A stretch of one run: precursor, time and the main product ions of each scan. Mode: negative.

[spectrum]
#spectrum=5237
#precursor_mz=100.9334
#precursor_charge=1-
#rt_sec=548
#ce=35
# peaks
#1 69.9149,182
#2 83.9305,279
#3 100.9333,999

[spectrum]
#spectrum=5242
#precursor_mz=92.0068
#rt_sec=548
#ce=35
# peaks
#1 51.1765,883
#2 54.2651,789
#3 56.0680,998
#4 58.7056,919
#5 67.9291,878
#6 68.6268,945
#7 70.4618,872
#8 74.0533,999
#9 74.2724,875

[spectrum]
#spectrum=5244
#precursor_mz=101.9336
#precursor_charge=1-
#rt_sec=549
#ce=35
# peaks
#1 50.8403,876
#2 52.4144,865
#3 60.4057,810
#4 60.8525,888
#5 67.3785,928
#6 71.7449,999
#7 90.9742,862
#8 95.8416,827
#9 98.8710,969

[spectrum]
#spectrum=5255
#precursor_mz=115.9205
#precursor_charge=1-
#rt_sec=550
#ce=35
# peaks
#1 75.0555,43
#2 94.9084,40
#3 99.9254,999
#4 115.9203,771

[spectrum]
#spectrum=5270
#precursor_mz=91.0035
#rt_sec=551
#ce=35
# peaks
#1 56.6206,840
#2 61.1904,999
#3 66.2913,915

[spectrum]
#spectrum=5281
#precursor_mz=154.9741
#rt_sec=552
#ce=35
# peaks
#1 62.9350,49
#2 66.9942,999
#3 68.0797,48
#4 110.9840,745
#5 154.9737,113

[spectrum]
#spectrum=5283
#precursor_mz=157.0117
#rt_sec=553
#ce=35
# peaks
#1 70.0790,36
#2 70.0975,43
#3 89.0241,999
#4 143.9839,43

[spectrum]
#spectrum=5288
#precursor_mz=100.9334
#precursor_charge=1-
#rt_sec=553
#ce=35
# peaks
#1 56.0010,987
#2 96.9407,848
#3 100.9334,999

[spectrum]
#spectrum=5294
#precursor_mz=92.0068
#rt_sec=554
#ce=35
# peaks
#1 50.9059,878
#2 57.9252,999
#3 59.0318,904
#4 60.0354,904
#5 64.9763,947
#6 66.8994,919
#7 73.9076,902
#8 76.8865,907
#9 81.0369,810
#10 90.0063,807

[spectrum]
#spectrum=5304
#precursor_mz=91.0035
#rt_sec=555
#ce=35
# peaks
#1 56.2021,999
#2 59.4579,864

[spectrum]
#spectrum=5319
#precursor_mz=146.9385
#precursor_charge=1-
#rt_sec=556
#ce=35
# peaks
#1 61.9880,999
#2 80.9447,591
#3 98.0381,566
#4 125.9222,605
#5 131.8249,638

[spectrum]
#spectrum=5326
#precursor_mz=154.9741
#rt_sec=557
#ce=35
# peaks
#1 66.9942,999
#2 110.9840,625
#3 132.0009,48
#4 154.9740,75

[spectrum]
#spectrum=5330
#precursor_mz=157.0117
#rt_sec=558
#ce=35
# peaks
#1 55.5377,31
#2 77.5060,36
#3 83.0500,32
#4 89.0241,999
#5 91.0062,36
#6 107.3838,31
#7 133.6033,37
#8 139.3582,35

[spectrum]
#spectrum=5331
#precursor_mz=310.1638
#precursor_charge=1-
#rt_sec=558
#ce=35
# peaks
#1 96.9603,220
#2 146.9608,802
#3 174.9559,999
#4 183.0119,531
#5 242.1761,794
#6 264.1580,749

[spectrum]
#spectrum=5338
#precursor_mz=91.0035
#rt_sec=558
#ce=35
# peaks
#1 53.9280,929
#2 56.1987,916
#3 56.2067,980
#4 56.8430,904
#5 68.0457,964
#6 73.4014,851
#7 75.1954,900
#8 82.2961,913
#9 86.0408,999

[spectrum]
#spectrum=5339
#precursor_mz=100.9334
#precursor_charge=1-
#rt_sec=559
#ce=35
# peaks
#1 63.9704,768
#2 86.9485,848
#3 100.9335,999

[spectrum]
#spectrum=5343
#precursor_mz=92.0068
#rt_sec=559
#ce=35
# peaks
#1 50.8630,934
#2 55.7971,999
#3 66.4202,962

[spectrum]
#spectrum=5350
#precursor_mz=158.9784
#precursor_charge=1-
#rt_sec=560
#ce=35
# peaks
#1 100.9927,172
#2 102.9884,999
#3 121.0292,179
#4 130.9779,164
#5 130.9831,675

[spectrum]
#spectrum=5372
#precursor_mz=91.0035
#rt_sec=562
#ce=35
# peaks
#1 55.9716,740
#2 57.4654,796
#3 57.5535,862
#4 59.9068,864
#5 71.4214,999

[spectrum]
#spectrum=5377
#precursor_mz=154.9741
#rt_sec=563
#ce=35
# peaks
#1 66.9942,999
#2 87.0085,161
#3 97.0382,64
#4 110.9839,808

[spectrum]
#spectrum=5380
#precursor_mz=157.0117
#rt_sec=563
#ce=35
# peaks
#1 50.3055,43
#2 59.1321,44
#3 64.0972,43
#4 83.4108,38
#5 89.0241,999
#6 91.1406,41
#7 93.6208,39
#8 95.5523,38
#9 98.1690,40
#10 100.9019,48

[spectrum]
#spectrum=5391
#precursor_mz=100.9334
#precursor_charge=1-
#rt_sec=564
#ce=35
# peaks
#1 58.1688,330
#2 61.4008,323
#3 68.2815,343
#4 97.3514,386
#5 100.9334,999

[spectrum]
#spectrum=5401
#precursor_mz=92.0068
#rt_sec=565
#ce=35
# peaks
#1 51.1016,767
#2 53.1932,999
#3 55.1535,874
#4 65.4697,864
#5 90.4208,984

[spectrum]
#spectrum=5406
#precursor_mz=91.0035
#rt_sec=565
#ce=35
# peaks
#1 52.5845,940
#2 52.8154,944
#3 61.2508,999
#4 64.5900,988
#5 80.3754,924
#6 85.7906,884

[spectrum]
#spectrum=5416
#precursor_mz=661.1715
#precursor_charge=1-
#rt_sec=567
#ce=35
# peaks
#1 51.9618,76
#2 83.0375,76
#3 133.9071,78
#4 408.8553,90
#5 512.1608,185
#6 571.1753,999
#7 617.1835,118

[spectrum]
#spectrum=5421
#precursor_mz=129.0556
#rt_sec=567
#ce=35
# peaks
#1 84.9848,58
#2 85.0292,56
#3 97.9308,126
#4 98.9388,999
#5 111.9931,59

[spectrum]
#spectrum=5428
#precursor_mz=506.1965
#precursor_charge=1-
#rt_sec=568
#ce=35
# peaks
#1 100.9333,999
#2 130.9438,516
#3 374.2446,33

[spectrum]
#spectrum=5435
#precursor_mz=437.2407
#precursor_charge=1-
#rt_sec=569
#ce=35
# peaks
#1 61.9881,999
#2 173.5377,33

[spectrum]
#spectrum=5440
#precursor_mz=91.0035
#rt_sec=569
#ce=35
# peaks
#1 63.1690,901
#2 65.1217,957
#3 65.2815,858
#4 84.6557,999

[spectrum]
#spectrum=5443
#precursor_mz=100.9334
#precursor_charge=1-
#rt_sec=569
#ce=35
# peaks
#1 51.4862,142
#2 54.2984,156
#3 57.3845,188
#4 68.2651,163
#5 79.7376,152
#6 83.9305,372
#7 97.3199,172
#8 100.9333,999

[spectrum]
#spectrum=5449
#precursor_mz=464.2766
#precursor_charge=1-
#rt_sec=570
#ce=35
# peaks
#1 78.9588,45
#2 89.0241,999

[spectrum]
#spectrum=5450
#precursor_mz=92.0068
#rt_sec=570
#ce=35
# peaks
#1 52.0499,947
#2 53.9613,729
#3 54.9334,912
#4 55.0028,761
#5 60.0411,999
#6 61.8941,721
#7 64.0205,811
#8 77.9093,774
#9 83.0070,798
#10 84.9389,699

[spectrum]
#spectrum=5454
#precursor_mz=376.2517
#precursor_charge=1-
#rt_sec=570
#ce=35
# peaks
#1 78.9586,26
#2 79.9570,19
#3 85.9549,21
#4 233.1122,30
#5 233.9469,24
#6 258.8041,24
#7 292.9903,23
#8 376.2506,999

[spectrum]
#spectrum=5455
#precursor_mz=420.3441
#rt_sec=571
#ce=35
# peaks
#1 374.2449,999
#2 375.2479,82

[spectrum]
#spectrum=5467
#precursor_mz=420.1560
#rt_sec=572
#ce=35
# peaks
#1 374.2448,999

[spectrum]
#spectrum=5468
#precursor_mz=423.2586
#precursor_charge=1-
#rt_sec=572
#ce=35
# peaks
#1 59.9779,25
#2 78.9587,27
#3 137.9370,26
#4 239.9182,29
#5 255.2327,111
#6 320.0567,51
#7 374.2444,708
#8 375.2484,334
#9 376.2507,479
#10 377.2533,999

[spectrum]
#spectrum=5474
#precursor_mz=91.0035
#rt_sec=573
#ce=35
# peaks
#1 58.6458,924
#2 59.1575,795
#3 83.7778,999

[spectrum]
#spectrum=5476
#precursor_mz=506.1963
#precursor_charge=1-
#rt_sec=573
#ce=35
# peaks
#1 100.9333,999
#2 130.9439,506

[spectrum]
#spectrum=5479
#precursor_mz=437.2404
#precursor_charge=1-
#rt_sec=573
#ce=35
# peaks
#1 61.9881,999
#2 173.5386,49

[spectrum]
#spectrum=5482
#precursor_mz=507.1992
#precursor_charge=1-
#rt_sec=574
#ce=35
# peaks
#1 100.9333,999
#2 101.9334,377
#3 130.9438,447
#4 131.9438,180
#5 279.2331,29

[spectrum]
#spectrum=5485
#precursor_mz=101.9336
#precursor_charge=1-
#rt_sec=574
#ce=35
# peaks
#1 50.0431,897
#2 50.6375,965
#3 62.2037,999
#4 65.0501,814
#5 68.7628,990
#6 75.5163,971
#7 76.6321,948
#8 85.7348,811
#9 87.3828,896
#10 100.3907,947

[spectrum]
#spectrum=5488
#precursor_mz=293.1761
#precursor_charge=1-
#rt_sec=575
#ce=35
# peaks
#1 71.0135,74
#2 177.0918,42
#3 192.1153,68
#4 205.1231,57
#5 220.1467,456
#6 221.1545,999
#7 236.1052,632
#8 293.1759,46

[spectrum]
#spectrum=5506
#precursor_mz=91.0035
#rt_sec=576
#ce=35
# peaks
#1 50.0750,867
#2 59.1286,854
#3 63.8977,861
#4 64.0567,999
#5 77.5342,939
#6 80.4060,831

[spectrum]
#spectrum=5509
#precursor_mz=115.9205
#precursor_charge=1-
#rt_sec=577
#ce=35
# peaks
#1 83.9306,22
#2 97.9310,21
#3 99.9254,999
#4 115.9204,817

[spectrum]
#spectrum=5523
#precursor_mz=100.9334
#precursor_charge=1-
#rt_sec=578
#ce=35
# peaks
#1 57.0000,106
#2 67.0984,140
#3 70.9350,104
#4 83.9306,415
#5 100.9333,999

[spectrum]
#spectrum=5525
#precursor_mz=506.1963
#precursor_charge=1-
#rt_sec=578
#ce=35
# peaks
#1 100.9333,999
#2 130.9438,534

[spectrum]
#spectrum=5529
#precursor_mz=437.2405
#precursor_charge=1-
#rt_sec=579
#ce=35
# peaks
#1 61.9881,999
#2 78.9587,30
#3 152.9956,39

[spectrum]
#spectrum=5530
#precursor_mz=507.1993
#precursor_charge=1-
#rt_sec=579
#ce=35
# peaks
#1 100.9333,999
#2 101.9334,419
#3 130.9438,462
#4 131.9438,176
#5 279.2330,55

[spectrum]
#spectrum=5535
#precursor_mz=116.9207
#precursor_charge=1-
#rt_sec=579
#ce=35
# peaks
#1 73.0292,43
#2 99.9255,999
#3 100.9256,67

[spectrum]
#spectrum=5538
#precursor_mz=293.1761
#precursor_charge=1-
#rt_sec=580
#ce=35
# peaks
#1 71.0135,64
#2 136.0890,192
#3 192.1153,182
#4 193.1595,455
#5 205.1232,54
#6 220.1466,431
#7 221.1544,999
#8 236.1052,676
#9 249.1857,151
#10 293.1761,208

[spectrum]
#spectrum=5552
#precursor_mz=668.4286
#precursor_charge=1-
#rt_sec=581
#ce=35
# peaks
#1 100.9335,144
#2 149.9714,142
#3 149.9807,183
#4 149.9904,135
#5 149.9994,117
#6 193.1597,189
#7 220.1469,184
#8 221.1543,665
#9 236.1052,671
#10 293.1758,999

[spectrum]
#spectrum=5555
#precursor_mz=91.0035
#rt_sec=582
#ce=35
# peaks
#1 51.6026,931
#2 54.9141,934
#3 57.7605,982
#4 69.1260,815
#5 70.0761,893
#6 78.1307,999
#7 84.8953,924
#8 88.6936,993

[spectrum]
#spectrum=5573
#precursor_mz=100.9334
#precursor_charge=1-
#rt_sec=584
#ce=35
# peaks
#1 83.9306,386
#2 86.9219,92
#3 100.9333,999

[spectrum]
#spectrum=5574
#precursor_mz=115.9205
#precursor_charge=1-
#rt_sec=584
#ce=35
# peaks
#1 83.9306,34
#2 97.9310,24
#3 99.9254,999
#4 115.9203,806

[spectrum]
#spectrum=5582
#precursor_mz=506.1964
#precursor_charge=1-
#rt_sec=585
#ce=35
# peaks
#1 100.9333,999
#2 130.9438,471
#3 309.2794,45

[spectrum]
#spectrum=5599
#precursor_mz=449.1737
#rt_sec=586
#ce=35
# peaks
#1 74.0244,543
#2 78.9588,263
#3 96.9598,99
#4 110.9851,129
#5 155.9500,71
#6 167.0113,81
#7 281.2482,999
#8 315.0628,68
#9 428.9568,73
#10 432.8132,82

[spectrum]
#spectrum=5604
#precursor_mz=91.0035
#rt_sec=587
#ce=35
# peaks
#1 50.2195,858
#2 59.9417,999
#3 60.8751,871
#4 72.5991,879
#5 73.8254,852
#6 77.1952,945
#7 77.9319,833

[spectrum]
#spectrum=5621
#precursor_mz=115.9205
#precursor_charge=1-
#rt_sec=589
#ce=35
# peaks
#1 83.9306,26
#2 97.9309,28
#3 99.9255,999
#4 115.9204,807

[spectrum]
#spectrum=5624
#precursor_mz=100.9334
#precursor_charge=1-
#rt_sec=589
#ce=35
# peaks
#1 53.0435,118
#2 68.0086,102
#3 81.0809,105
#4 83.9306,338
#5 100.9333,999

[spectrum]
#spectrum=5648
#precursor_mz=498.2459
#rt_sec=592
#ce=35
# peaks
#1 61.9880,999
#2 301.2169,26
#3 465.3045,33

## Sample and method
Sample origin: Homo sapiens
Acquired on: Thermo Fusion Tribrid Orbitrap
Preparation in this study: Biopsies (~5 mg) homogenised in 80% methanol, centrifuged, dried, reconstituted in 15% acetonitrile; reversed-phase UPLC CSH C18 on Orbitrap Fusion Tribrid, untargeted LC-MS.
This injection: treatment: none (non-IBD control); clinical group: non-IBD control; material: colon biopsy; sample source: Biopsy; chromatography: Reversed phase; ACQUITY UPLC CSH C18 (100 x 1 mm, 1.7 um)
Project: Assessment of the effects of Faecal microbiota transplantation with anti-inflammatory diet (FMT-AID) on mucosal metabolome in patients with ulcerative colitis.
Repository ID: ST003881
